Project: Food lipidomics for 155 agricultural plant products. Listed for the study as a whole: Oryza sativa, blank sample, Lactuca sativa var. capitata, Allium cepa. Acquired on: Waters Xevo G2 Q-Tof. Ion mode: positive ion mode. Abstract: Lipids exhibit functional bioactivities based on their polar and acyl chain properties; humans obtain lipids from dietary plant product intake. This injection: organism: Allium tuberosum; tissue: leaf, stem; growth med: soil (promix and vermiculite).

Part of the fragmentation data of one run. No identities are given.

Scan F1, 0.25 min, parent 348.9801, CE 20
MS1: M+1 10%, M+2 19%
111.120 100

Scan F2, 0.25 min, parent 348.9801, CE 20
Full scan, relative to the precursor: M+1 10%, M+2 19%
121.073 69
161.022 100
217.109 88

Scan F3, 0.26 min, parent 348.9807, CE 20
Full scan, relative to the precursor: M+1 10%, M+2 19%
116.228 96
136.027 100
216.972 80
263.105 80

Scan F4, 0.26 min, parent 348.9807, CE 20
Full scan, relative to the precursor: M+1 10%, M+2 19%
113.050 67
128.043 100
215.187 67
292.129 90

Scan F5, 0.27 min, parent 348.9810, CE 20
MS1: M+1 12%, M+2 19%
113.051 82
114.053 59
129.038 56
284.974 100

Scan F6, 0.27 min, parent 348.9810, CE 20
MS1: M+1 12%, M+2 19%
113.045 88
123.076 44
129.036 51
217.103 100

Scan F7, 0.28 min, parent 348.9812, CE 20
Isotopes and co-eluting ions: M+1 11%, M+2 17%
104.982 69
106.044 44
113.040 40
121.070 67
129.048 100
148.959 40
158.093 51
165.024 40
193.106 60
210.988 62
226.107 42

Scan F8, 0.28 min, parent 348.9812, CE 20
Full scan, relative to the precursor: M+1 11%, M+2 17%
115.057 18
129.036 100
147.062 28
161.009 15
230.082 23
255.147 20

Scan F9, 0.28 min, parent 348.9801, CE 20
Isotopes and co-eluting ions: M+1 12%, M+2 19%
114.053 100
115.054 44
118.087 44
121.068 46
135.004 46
144.044 49
145.081 90
150.062 44
197.127 95
202.162 63

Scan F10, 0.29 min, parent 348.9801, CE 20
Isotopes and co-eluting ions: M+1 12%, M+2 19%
105.082 100
113.048 58
114.054 69
130.161 75
143.005 53
162.015 58
167.073 58
209.116 50

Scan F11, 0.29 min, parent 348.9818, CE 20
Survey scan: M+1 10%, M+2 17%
101.055 96
107.091 85
112.032 40
121.068 48
138.069 100
163.005 46
195.127 40

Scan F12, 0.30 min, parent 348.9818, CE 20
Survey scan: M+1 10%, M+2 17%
105.070 26
113.039 24
129.038 35
134.924 26
137.051 28
145.996 73
147.118 23
162.019 45
196.982 100

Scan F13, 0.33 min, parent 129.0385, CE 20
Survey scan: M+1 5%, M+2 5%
103.463 46
106.590 92
122.996 100

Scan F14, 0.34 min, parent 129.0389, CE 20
111.031 100
113.045 43
114.054 24
129.039 22

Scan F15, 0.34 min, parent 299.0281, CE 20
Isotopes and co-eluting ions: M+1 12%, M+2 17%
101.037 23
101.043 39
111.027 64
112.036 27
112.041 26
113.039 45
113.046 100
113.058 17
118.984 17
127.025 22
129.048 26
130.045 69
131.058 52
132.041 39
133.009 17
136.958 22
142.992 27
147.082 71

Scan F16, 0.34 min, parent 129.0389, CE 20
129.041 100

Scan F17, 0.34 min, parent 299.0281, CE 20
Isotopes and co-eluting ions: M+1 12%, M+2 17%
101.044 89
103.976 31
112.031 49
112.040 37
113.037 92
113.047 100
114.032 20
114.052 50
120.012 10
129.041 20
130.054 11
131.057 15
142.998 18
147.049 13
147.086 10
150.109 12
161.008 17
223.155 11

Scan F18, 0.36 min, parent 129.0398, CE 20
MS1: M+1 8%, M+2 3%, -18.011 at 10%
111.024 100

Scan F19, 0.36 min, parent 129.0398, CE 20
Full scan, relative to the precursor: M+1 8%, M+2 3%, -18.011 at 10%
113.040 100
118.079 71

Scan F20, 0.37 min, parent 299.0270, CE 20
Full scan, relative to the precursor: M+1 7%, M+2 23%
101.022 12
101.042 73
101.050 18
102.045 26
111.024 39
111.030 29
112.040 68
113.025 13
113.041 100
115.025 13
120.003 30
120.013 16
129.028 15
129.038 30
130.047 84
135.013 15
199.128 24
213.193 13

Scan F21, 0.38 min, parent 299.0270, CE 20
101.044 25
104.988 12
109.107 12
111.024 29
111.035 30
113.042 100
113.048 38
114.046 18
115.022 35
115.043 12
117.037 24
118.994 19
120.008 17
127.026 23
129.039 41
130.996 12
132.049 17
240.084 13

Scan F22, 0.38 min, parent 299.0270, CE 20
104.963 12
111.026 20
112.038 16
113.037 43
113.043 100
114.045 13
128.033 10
129.000 9
129.020 12
129.031 19
129.044 20
134.991 12
136.959 9
142.997 19
144.001 10
159.033 11
173.010 17
203.096 12

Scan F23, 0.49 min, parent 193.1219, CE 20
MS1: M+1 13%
104.067 73
105.073 84
137.062 100
142.077 78

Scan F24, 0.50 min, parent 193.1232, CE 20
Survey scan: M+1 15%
106.077 11
109.070 100
133.101 10
138.067 13
141.072 10
147.126 9

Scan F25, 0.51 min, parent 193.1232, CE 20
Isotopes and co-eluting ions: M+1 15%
105.075 68
117.068 17
119.086 21
123.043 19
137.068 100
139.065 20

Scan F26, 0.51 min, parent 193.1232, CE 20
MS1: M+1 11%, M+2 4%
105.074 54
107.083 20
119.090 100
132.963 25
133.061 20
145.108 27

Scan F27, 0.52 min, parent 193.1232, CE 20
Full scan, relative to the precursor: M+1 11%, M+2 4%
105.063 61
109.072 91
113.046 64
114.946 61
119.050 94
119.088 100
123.049 70
129.072 58
134.073 58
147.118 55
157.105 61

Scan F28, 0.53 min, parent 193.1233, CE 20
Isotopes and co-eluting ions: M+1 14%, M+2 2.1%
105.071 63
106.072 67
135.036 70
137.051 70
137.063 93
143.081 67
147.126 80
155.081 100

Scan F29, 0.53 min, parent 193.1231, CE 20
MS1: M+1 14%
103.055 34
105.074 37
106.076 64
110.068 100
114.988 31
120.087 32
130.079 64
133.096 51
136.075 32
137.059 66
137.068 89
147.111 36
147.122 42
166.022 42

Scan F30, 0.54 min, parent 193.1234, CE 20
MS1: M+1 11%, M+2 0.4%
103.055 49
105.069 100
119.046 49
119.053 80
119.087 49
137.025 61
142.082 98
145.104 71
148.901 66
